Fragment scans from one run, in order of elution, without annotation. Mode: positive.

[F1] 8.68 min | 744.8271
m_z = np.array([139.1064, 158.9623, 184.0699, 192.9358, 200.9539, 201.0045, 201.9537, 226.9539, 242.9178, 265.9607, 270.9835, 287.1256, 292.9006, 336.9220, 338.9249, 379.9011, 381.2946, 385.2357, 401.9279, 404.9185, 430.9056, 453.2865, 472.9001, 562.2361, 575.1161, 642.4202, 650.8614, 742.3544])
intensity = np.array([19, 18, 24, 15, 19, 24, 21, 15, 17, 29, 14, 17, 22, 55, 16, 14, 17, 100, 16, 14, 18, 21, 16, 16, 14, 20, 16, 15])

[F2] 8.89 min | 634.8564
m_z = np.array([158.9628, 160.9850, 197.0734, 206.0578, 213.1221, 226.9502, 227.9563, 228.9550, 235.9090, 252.8684, 267.1667, 276.0912, 281.0303, 291.2198, 294.8685, 294.9465, 295.9289, 296.9774, 329.8482, 339.8737, 353.9250, 362.9381, 365.2005, 367.2800, 385.8739, 392.3000, 504.8674, 598.9041])
intensity = np.array([19, 9, 11, 12, 8, 100, 9, 9, 8, 8, 11, 8, 7, 11, 7, 7, 8, 10, 11, 8, 9, 11, 9, 7, 9, 10, 9, 11])

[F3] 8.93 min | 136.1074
m_z = np.array([91.0691, 94.0652, 97.9083, 103.0611, 104.0494, 105.0543, 106.0634, 111.8807, 117.0587, 119.0610, 119.0762, 120.0511, 120.0801, 120.9659, 121.0146, 121.0882, 121.1175, 122.0919, 122.9422, 134.0957])
intensity = np.array([8, 7, 6, 9, 9, 12, 42, 5, 8, 9, 11, 10, 37, 12, 12, 100, 10, 21, 6, 14])

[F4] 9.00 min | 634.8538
m_z = np.array([147.0446, 158.9615, 178.1247, 226.8466, 226.8736, 226.9523, 227.9505, 251.1631, 294.9311, 301.2047, 321.1353, 352.9084, 362.9232, 394.3259, 466.3064, 531.5047, 536.8679, 542.0402, 543.4265, 551.2858, 551.5101, 571.4950, 591.5983, 597.4650, 631.3964, 632.3519, 632.4065, 633.1478])
intensity = np.array([13, 43, 14, 10, 11, 100, 10, 14, 12, 11, 11, 10, 21, 11, 9, 11, 11, 9, 10, 10, 10, 9, 8, 8, 8, 12, 9, 70])

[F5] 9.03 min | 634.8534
m_z = np.array([115.0733, 129.9936, 139.9170, 158.9635, 195.9267, 199.9867, 216.9215, 221.1539, 226.1061, 226.9499, 227.9484, 261.0347, 294.8589, 294.9401, 306.2640, 355.2589, 362.8499, 362.9206, 363.8421, 430.9210, 469.2101, 521.8479, 540.4272, 565.3676, 569.8481, 587.4649, 615.4193, 633.1495])
intensity = np.array([14, 13, 11, 42, 12, 8, 9, 12, 9, 100, 26, 9, 14, 9, 13, 9, 15, 9, 9, 9, 9, 9, 10, 10, 8, 10, 9, 23])

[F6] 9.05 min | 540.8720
m_z = np.array([200.9528, 204.1088, 211.0879, 242.9457, 250.8823, 254.9937, 296.1315, 307.2199, 310.9355, 336.9238, 336.9822, 355.2599, 369.3317, 405.2580, 413.2235, 471.2829, 472.3160, 474.3943, 475.3094, 538.3072, 539.3004])
intensity = np.array([100, 14, 11, 12, 18, 15, 5, 9, 18, 16, 12, 10, 5, 13, 11, 13, 11, 9, 11, 20, 9])

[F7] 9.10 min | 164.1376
m_z = np.array([91.0559, 106.0644, 120.0827, 121.0900, 131.0737, 132.0804, 134.0968, 135.1039, 136.1072, 148.1137, 149.1196, 164.1389])
intensity = np.array([15, 17, 34, 19, 18, 15, 100, 93, 20, 29, 25, 33])

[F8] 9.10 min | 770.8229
m_z = np.array([129.9856, 158.9655, 184.0712, 185.0807, 200.9438, 226.9503, 285.9323, 294.9395, 296.9464, 301.9365, 310.9216, 321.1307, 362.9228, 362.9676, 363.9312, 430.9151, 431.1566, 444.1124, 499.8160, 542.4649, 548.4887, 563.5426, 564.5635, 568.8178, 598.8455, 663.3687, 703.4570, 709.4991])
intensity = np.array([12, 12, 25, 11, 12, 100, 15, 13, 13, 11, 10, 14, 40, 11, 14, 12, 11, 11, 11, 10, 10, 11, 14, 12, 12, 11, 10, 11])

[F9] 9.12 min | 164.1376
m_z = np.array([93.0548, 100.9322, 106.0642, 120.0795, 121.0911, 134.0948, 134.1305, 135.1037, 136.1084, 146.0994, 147.0815, 148.1141, 149.0999, 149.1187])
intensity = np.array([9, 11, 13, 62, 11, 44, 12, 100, 11, 5, 14, 26, 15, 26])

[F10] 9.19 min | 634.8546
m_z = np.array([100.9863, 111.1199, 158.9592, 181.0817, 191.1068, 226.7827, 226.9502, 227.9530, 229.9586, 240.8772, 263.1190, 263.2869, 265.9642, 294.8647, 294.9408, 295.1416, 362.9305, 393.3034, 429.2846, 430.3012, 433.3242, 437.8641, 463.3396, 534.3785, 562.3521, 598.3871, 601.4141, 631.4487])
intensity = np.array([11, 8, 31, 11, 14, 9, 100, 15, 12, 12, 11, 7, 13, 9, 8, 10, 9, 13, 10, 8, 8, 7, 10, 9, 7, 12, 7, 7])

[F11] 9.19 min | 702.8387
m_z = np.array([136.0504, 158.9621, 226.9486, 228.9547, 235.9086, 242.9480, 265.9577, 292.8792, 294.8647, 294.9362, 310.9731, 313.1422, 314.3407, 315.1281, 362.8459, 362.9290, 363.9267, 393.3019, 430.9207, 468.0595, 498.8303, 498.9059, 515.3441, 566.8824, 573.8787, 643.4221, 686.2954, 700.4126])
intensity = np.array([12, 23, 100, 10, 10, 10, 17, 7, 9, 11, 9, 8, 14, 9, 10, 20, 10, 8, 9, 8, 8, 8, 9, 8, 8, 12, 10, 8])

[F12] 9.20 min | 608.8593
m_z = np.array([129.9867, 136.1057, 158.9711, 173.1158, 174.9536, 200.9510, 226.9566, 246.8441, 270.9727, 283.9668, 292.8723, 295.7539, 310.9196, 336.9280, 337.9263, 365.2647, 391.7321, 393.3033, 394.2939, 394.3677, 409.2630, 421.3323, 471.2942, 472.0938, 473.1538, 543.8187, 576.4082, 606.4343])
intensity = np.array([11, 10, 13, 13, 11, 100, 11, 13, 10, 8, 9, 7, 8, 11, 9, 9, 9, 9, 11, 12, 8, 9, 8, 11, 10, 10, 11, 9])

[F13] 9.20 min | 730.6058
m_z = np.array([174.9536, 200.9446, 226.9520, 253.8786, 321.8655, 339.2499, 352.9069, 362.9141, 363.1795, 364.2764, 388.8463, 393.2946, 393.9173, 394.2975, 395.2961, 396.4176, 404.9144, 412.8905, 421.9085, 448.3032, 451.3718, 457.8300, 472.9028, 493.3870, 659.4577, 661.4933, 672.3632, 676.8654])
intensity = np.array([9, 19, 25, 13, 9, 7, 9, 7, 9, 8, 8, 100, 7, 43, 7, 8, 8, 8, 8, 7, 9, 7, 9, 7, 8, 7, 14, 8])

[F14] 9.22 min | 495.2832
m_z = np.array([158.9366, 158.9658, 159.8965, 193.0908, 200.9595, 216.9339, 226.9527, 288.9361, 289.9112, 312.0878, 328.1562, 349.8419, 363.2948, 385.2302, 391.1903, 435.1715, 451.2130, 466.2719, 478.3038, 480.2295, 484.2020, 487.5315, 488.9123, 491.4017, 493.2475])
intensity = np.array([16, 100, 15, 19, 30, 30, 80, 23, 27, 22, 24, 20, 14, 31, 17, 28, 29, 19, 13, 21, 11, 25, 21, 13, 17])

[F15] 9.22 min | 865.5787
m_z = np.array([158.9642, 216.9281, 226.9496, 289.1560, 294.9396, 336.9203, 362.9359, 380.8988, 393.2962, 394.3018, 397.6802, 413.2762, 414.2597, 422.8795, 438.7700, 439.3955, 492.3286, 495.3005, 496.2996, 497.3047, 498.8768, 513.3557, 526.7391, 530.8487, 580.1818, 608.8726, 744.8620, 751.8087])
intensity = np.array([6, 6, 29, 4, 6, 5, 4, 5, 59, 10, 4, 4, 4, 4, 4, 4, 5, 100, 43, 18, 5, 4, 5, 5, 4, 4, 4, 4])

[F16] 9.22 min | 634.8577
m_z = np.array([158.9653, 226.9523, 227.9562, 243.1072, 253.1381, 263.1168, 264.0926, 266.1347, 281.1846, 288.9192, 294.9345, 336.9422, 362.1198, 362.9283, 363.9247, 368.8851, 393.2912, 414.2844, 428.1424, 431.9145, 434.8477, 487.2547, 493.4906, 495.4362, 496.3063, 550.3189, 577.3378, 620.8740])
intensity = np.array([28, 100, 8, 6, 8, 7, 9, 7, 6, 11, 13, 8, 7, 9, 9, 6, 7, 6, 9, 6, 9, 7, 8, 7, 7, 8, 7, 6])

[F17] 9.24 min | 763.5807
m_z = np.array([139.1160, 158.9667, 159.9671, 184.0702, 185.0706, 200.9552, 226.9524, 242.9244, 266.9564, 281.1748, 336.9287, 352.9049, 391.2773, 393.2964, 393.3566, 394.3015, 404.9164, 420.8911, 429.2224, 434.1761, 446.8992, 447.9095, 488.8820, 499.4064, 557.9274, 692.8418, 702.8463, 717.1212])
intensity = np.array([5, 6, 5, 4, 5, 6, 6, 5, 4, 4, 10, 5, 8, 100, 5, 41, 10, 8, 5, 5, 5, 6, 5, 5, 6, 5, 5, 5])

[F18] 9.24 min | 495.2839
m_z = np.array([90.9803, 132.9951, 156.1392, 157.0831, 158.0123, 158.9630, 216.9429, 221.1223, 226.9528, 288.9195, 309.1209, 325.1531, 382.8944, 383.3073, 393.2915])
intensity = np.array([38, 33, 41, 41, 31, 100, 56, 36, 43, 25, 29, 38, 20, 25, 31])

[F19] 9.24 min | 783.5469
m_z = np.array([184.0709, 226.9491, 265.9655, 268.9664, 301.1519, 302.1452, 311.2555, 336.9197, 372.8824, 375.9438, 379.9250, 391.3048, 393.2990, 394.0733, 394.3022, 395.2922, 413.2664, 414.2632, 430.9165, 431.9314, 444.8526, 446.8865, 446.9160, 509.2611, 514.6150, 514.9130, 659.8392, 719.4414])
intensity = np.array([8, 17, 9, 8, 9, 13, 11, 9, 12, 9, 9, 9, 100, 10, 39, 15, 56, 32, 9, 10, 8, 8, 13, 9, 9, 24, 8, 9])

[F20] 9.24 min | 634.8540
m_z = np.array([64.9351, 90.9784, 150.1280, 158.9644, 159.9696, 193.1905, 226.9510, 227.9452, 228.9529, 243.9460, 255.0926, 265.9655, 294.8594, 315.1685, 362.3323, 362.8675, 362.9193, 362.9298, 393.3041, 403.3322, 411.2402, 430.9228, 434.8979, 495.4516, 528.4218, 550.4222, 587.6362, 614.4892])
intensity = np.array([8, 9, 11, 16, 10, 13, 100, 10, 11, 9, 8, 11, 9, 9, 10, 8, 7, 10, 11, 9, 8, 10, 8, 8, 9, 10, 7, 11])

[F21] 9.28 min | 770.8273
m_z = np.array([158.9640, 184.0758, 226.9518, 256.8656, 294.9373, 336.9454, 341.1669, 362.9257, 363.9394, 365.2694, 393.3024, 394.3134, 395.2981, 413.2657, 421.2558, 428.9122, 430.8681, 430.9133, 431.9243, 432.9278, 472.8954, 493.2513, 500.9719, 551.3037, 566.3627, 569.2080, 608.8914, 710.1550])
intensity = np.array([8, 12, 100, 9, 15, 11, 9, 44, 8, 8, 8, 9, 9, 19, 12, 12, 11, 66, 10, 13, 8, 8, 8, 8, 10, 8, 13, 8])

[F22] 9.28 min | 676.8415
m_z = np.array([106.9518, 158.9565, 174.9540, 200.9524, 221.1544, 226.9520, 239.0897, 242.9300, 252.8814, 268.9407, 309.1761, 336.9269, 337.9251, 343.1364, 347.2925, 378.9241, 384.8547, 404.9155, 413.2546, 417.3234, 475.0878, 483.3565, 533.4740, 541.4141, 582.9742, 606.4139, 673.4749, 674.9321])
intensity = np.array([11, 14, 16, 100, 20, 46, 16, 10, 12, 15, 14, 34, 13, 16, 10, 10, 15, 10, 12, 10, 10, 11, 12, 13, 12, 12, 13, 15])

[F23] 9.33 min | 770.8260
m_z = np.array([67.9420, 159.9589, 184.0730, 200.9561, 226.9471, 245.1089, 266.9683, 268.9947, 294.9366, 352.9035, 362.9223, 363.9351, 377.3289, 378.9078, 394.3168, 413.2873, 430.9116, 431.9237, 432.9312, 561.4941, 578.8961, 598.8698, 633.4965, 634.8897, 715.4140, 724.8079, 753.5264, 767.4937])
intensity = np.array([19, 14, 26, 14, 58, 13, 13, 13, 12, 14, 100, 13, 14, 13, 13, 16, 50, 12, 13, 15, 20, 14, 14, 14, 13, 12, 12, 12])

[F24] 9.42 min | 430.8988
m_z = np.array([158.9652, 161.0002, 217.1210, 218.1604, 221.1068, 226.1901, 226.9515, 228.9611, 237.1793, 247.9525, 304.2302, 305.1751, 311.2844, 316.1256, 341.8102, 361.2068, 362.2704, 387.2748, 429.3323])
intensity = np.array([100, 6, 8, 7, 9, 9, 24, 7, 6, 7, 6, 6, 7, 9, 9, 8, 10, 7, 6])

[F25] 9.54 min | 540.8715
m_z = np.array([129.9912, 197.9772, 200.9526, 226.9489, 243.9425, 249.0981, 265.9748, 269.0671, 271.2784, 281.1644, 298.9052, 320.8605, 332.1336, 336.9182, 336.9457, 337.9071, 380.8015, 382.3877, 469.3407, 473.2810, 474.3813, 484.3375, 520.5590, 539.2634])
intensity = np.array([9, 6, 100, 17, 6, 7, 14, 8, 6, 6, 6, 4, 6, 6, 7, 8, 3, 3, 9, 4, 9, 9, 11, 7])

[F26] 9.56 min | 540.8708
m_z = np.array([90.9744, 133.0844, 135.0037, 136.0068, 158.9632, 191.0222, 191.1707, 200.9527, 216.9192, 226.9494, 268.9301, 277.1444, 291.3428, 293.1664, 294.8316, 301.2045, 341.1452, 347.1815, 397.2912, 402.3010, 468.8795, 471.3391, 472.2901, 497.2865, 521.2403, 537.5825, 538.4042, 539.2912])
intensity = np.array([7, 8, 5, 12, 18, 6, 7, 100, 10, 14, 9, 9, 10, 6, 6, 6, 9, 7, 6, 7, 10, 8, 6, 10, 6, 7, 6, 6])

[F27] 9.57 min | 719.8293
m_z = np.array([158.9666, 200.9543, 201.9594, 226.9539, 243.9409, 251.1314, 265.9521, 269.9493, 270.9901, 294.9444, 310.9269, 311.9225, 336.9326, 351.2502, 361.2756, 362.9457, 378.9120, 378.9429, 393.2997, 394.3019, 404.9118, 430.9428, 441.2913, 446.8859, 447.8986, 448.9244, 466.8047, 471.3434])
intensity = np.array([12, 24, 14, 100, 19, 13, 12, 14, 11, 10, 11, 15, 11, 11, 10, 18, 10, 12, 10, 11, 11, 10, 14, 15, 14, 12, 10, 9])

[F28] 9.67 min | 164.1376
m_z = np.array([62.0868, 100.9567, 104.0535, 105.0710, 117.0678, 120.0812, 121.0907, 122.0990, 134.0964, 135.1040, 136.1067, 137.1629, 147.1038, 148.1135, 149.1175, 150.1222, 160.0904, 162.1340])
intensity = np.array([12, 9, 12, 14, 10, 35, 18, 11, 80, 100, 9, 5, 10, 30, 21, 7, 7, 11])

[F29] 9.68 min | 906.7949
m_z = np.array([158.9630, 174.9360, 216.9165, 226.9498, 242.9316, 265.9557, 280.9012, 294.9418, 333.9500, 343.1924, 362.9246, 364.9373, 430.9171, 432.9287, 469.9322, 497.8642, 498.9023, 499.9045, 518.3371, 561.0106, 566.8889, 567.9185, 633.3886, 634.8922, 639.8259, 657.9540, 702.8611, 814.8712])
intensity = np.array([21, 12, 11, 21, 10, 9, 11, 10, 10, 14, 29, 9, 100, 11, 9, 9, 25, 10, 9, 9, 25, 10, 10, 20, 10, 11, 9, 11])

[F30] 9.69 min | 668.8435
m_z = np.array([123.9399, 158.9640, 176.9792, 193.1213, 200.9540, 205.0656, 209.1151, 226.9547, 227.0866, 243.9490, 268.9435, 289.9080, 294.9463, 326.9174, 338.2296, 362.9281, 394.8123, 394.8914, 401.3002, 432.9204, 437.1835, 442.2957, 483.3576, 560.5060, 572.7902, 584.4467, 600.4803, 665.5822])
intensity = np.array([23, 31, 20, 21, 15, 15, 15, 100, 15, 16, 18, 22, 15, 16, 16, 34, 18, 18, 22, 16, 19, 21, 15, 17, 15, 16, 16, 15])

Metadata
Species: Acropora yongei
Acquired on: maXis
This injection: method: C18 UPLC, positive ESI, maXis Q-TOF; extract: 70% methanol; material: coral tissue extract
Data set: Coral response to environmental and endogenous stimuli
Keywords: coral, bleaching, growth, ontogeny
Accession: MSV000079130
